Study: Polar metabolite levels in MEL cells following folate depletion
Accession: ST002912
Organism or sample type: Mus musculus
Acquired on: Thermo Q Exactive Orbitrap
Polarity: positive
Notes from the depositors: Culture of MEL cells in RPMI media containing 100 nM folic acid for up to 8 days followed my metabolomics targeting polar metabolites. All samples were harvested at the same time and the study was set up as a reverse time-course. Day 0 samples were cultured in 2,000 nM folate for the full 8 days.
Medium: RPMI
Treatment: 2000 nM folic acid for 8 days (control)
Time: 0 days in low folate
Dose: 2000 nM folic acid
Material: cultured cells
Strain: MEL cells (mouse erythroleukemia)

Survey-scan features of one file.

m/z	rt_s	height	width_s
76.020	579	6.3e5	11
84.043	579	6.3e5	9
308.232	579	6.2e5	6
575.035	579	2.2e5	14
330.997	579	2.1e5	17
375.539	579	2.0e5	11
398.016	579	1.4e5	16
348.044	579	1.3e5	11
270.988	579	9.0e4	7
482.107	581	3.7e5	9
326.107	581	2.9e5	10
162.022	582	6.8e5	9
180.086	582	6.2e5	11
77.022	582	5.2e5	11
291.064	582	3.1e5	11
245.058	582	2.6e5	11
290.079	582	2.3e5	9
546.202	582	2.1e5	11
333.076	582	2.0e5	11
309.128	582	2.0e5	12
345.077	582	1.4e5	9
264.090	582	1.0e5	9
508.081	582	8.8e4	7
384.114	583	5.6e5	9
519.178	583	1.2e5	11
522.069	584	5.4e5	9
144.065	584	4.9e5	18
292.141	584	4.3e5	12
250.093	584	3.8e5	6
506.092	584	2.4e5	7
433.204	584	1.7e5	9
436.088	584	1.4e5	8
256.175	584	1.4e5	8
363.186	584	1.2e5	5
370.004	584	1.1e5	7
106.050	586	7.6e5	16
214.986	586	5.6e5	9
508.110	586	4.6e5	17
538.071	586	3.5e5	7
494.160	586	3.4e5	8
346.061	586	2.7e5	9
529.105	586	1.5e5	7
300.092	586	1.5e5	15
346.124	586	1.3e5	7
382.086	587	5.2e5	6
362.039	588	7.3e5	17
399.130	588	6.4e5	9
184.093	588	5.9e5	9
448.121	588	3.4e5	5
493.090	588	3.0e5	9
353.096	588	2.5e5	12
382.074	588	2.0e5	9
290.123	588	1.8e5	20
370.146	588	1.8e5	11
356.588	588	1.5e5	7
545.105	590	1.9e5	9
421.110	590	6.3e4	14
294.579	591	4.7e5	9
85.028	591	4.6e5	9
276.572	591	3.6e5	7
398.051	591	3.5e5	9
542.662	591	2.1e5	7
378.122	592	6.2e4	16
446.068	593	8.2e5	18
353.108	593	8.1e5	11
263.049	593	6.9e5	10
369.072	593	6.8e5	10
395.160	593	5.8e5	17
480.113	593	4.5e5	9
313.143	593	3.5e5	7
386.112	593	3.5e5	9
509.093	593	3.1e5	7
80.973	593	3.1e5	18
445.072	593	2.8e5	11
420.319	593	2.8e5	7
287.021	593	2.6e5	7
375.250	593	2.4e5	7
516.126	594	4.7e5	9
367.114	594	3.7e5	11
500.148	594	8.5e4	9
405.095	594	6.3e4	14
317.082	595	5.4e5	9
297.587	595	4.2e5	8
263.002	595	2.1e5	7
284.032	595	2.0e5	7
539.653	595	1.9e5	7
447.070	596	7.7e4	20
227.033	598	7.6e5	11
329.004	598	4.8e5	200
760.583	598	3.6e5	30
490.176	598	2.6e5	9
297.058	598	1.9e5	7
264.054	598	1.7e5	35
420.332	598	1.5e5	7
394.078	598	1.3e5	7
336.140	600	5.8e5	11
256.012	600	4.1e5	23
345.105	600	3.9e5	11
119.089	600	2.9e5	524
405.197	600	2.5e5	11
286.068	600	1.9e5	7
420.073	600	1.8e5	7
303.066	600	1.6e5	5
415.042	600	1.4e5	61
468.050	600	1.4e5	7
346.046	602	4.5e5	11
391.017	602	4.0e5	13
280.102	602	3.9e5	15
174.039	602	3.7e5	73
300.645	602	3.4e5	9
120.102	602	2.7e5	18
358.121	602	2.3e5	8
200.164	602	2.2e5	217
290.123	602	1.8e5	33
319.044	602	1.6e5	9
331.002	602	1.5e5	7
263.146	602	1.3e5	7
267.195	602	1.3e5	7
306.075	602	1.2e5	7
332.561	602	1.2e5	7
404.069	602	1.2e5	7
482.057	602	1.2e5	7
279.093	602	1.1e5	7
330.149	602	1.0e5	9
430.192	602	1.0e5	7
451.020	602	9.9e4	5
280.162	602	9.9e4	7
278.032	602	9.3e4	7
330.008	602	9.0e4	7
265.111	604	4.6e5	24
214.986	604	4.5e5	23
274.068	604	4.1e5	13
132.065	604	3.2e5	30
74.024	604	3.0e5	11
351.040	604	2.8e5	14
221.003	604	2.1e5	16
348.023	604	1.7e5	9
375.040	604	1.4e5	7
332.046	604	1.2e5	7
323.001	604	1.1e5	7
302.123	604	1.0e5	7
262.139	604	1.0e5	7
374.096	604	8.0e4	7
364.135	604	7.8e4	14
337.017	604	7.4e4	5
294.207	604	7.1e4	7
265.079	604	7.1e4	7
262.092	604	6.8e4	7
386.192	604	6.6e4	9
416.214	604	6.5e4	7
450.019	605	5.4e5	11
165.088	607	6.8e5	53
360.149	607	5.8e5	18
450.005	607	3.5e5	16
302.063	607	3.4e5	14
611.100	607	3.3e5	14
271.103	607	3.0e5	13
491.032	607	2.6e5	15
219.097	607	2.5e5	11
114.091	607	2.5e5	34
89.107	607	2.3e5	16
173.021	607	2.3e5	9
148.080	607	2.0e5	18
252.108	607	1.7e5	6
125.071	607	1.5e5	520
143.154	607	1.4e5	9
309.129	607	1.4e5	11
390.073	607	1.2e5	9
381.079	607	1.1e5	16
473.188	607	1.1e5	11
301.147	607	9.6e4	11
524.056	607	8.6e4	7
383.038	607	8.5e4	14
252.144	607	8.2e4	7
389.166	607	8.0e4	7
299.043	607	7.9e4	5
305.029	607	7.4e4	5
263.087	607	7.3e4	9
376.016	607	7.1e4	9
278.087	607	7.0e4	7
350.072	607	6.8e4	7
365.996	607	6.4e4	7
276.166	607	6.2e4	14
432.237	607	6.1e4	129
352.054	607	6.1e4	7
136.062	609	5.9e5	59
234.108	609	5.9e5	18
184.142	609	3.8e5	9
365.105	609	3.3e5	17
378.150	609	2.8e5	13
281.062	609	2.7e5	19
172.116	609	2.1e5	348
178.043	609	2.1e5	11
285.119	609	1.8e5	16
129.018	609	1.7e5	11
468.016	609	1.6e5	13
761.586	609	1.0e5	23
326.070	609	1.0e5	14
378.071	609	9.0e4	7
297.169	609	7.9e4	7
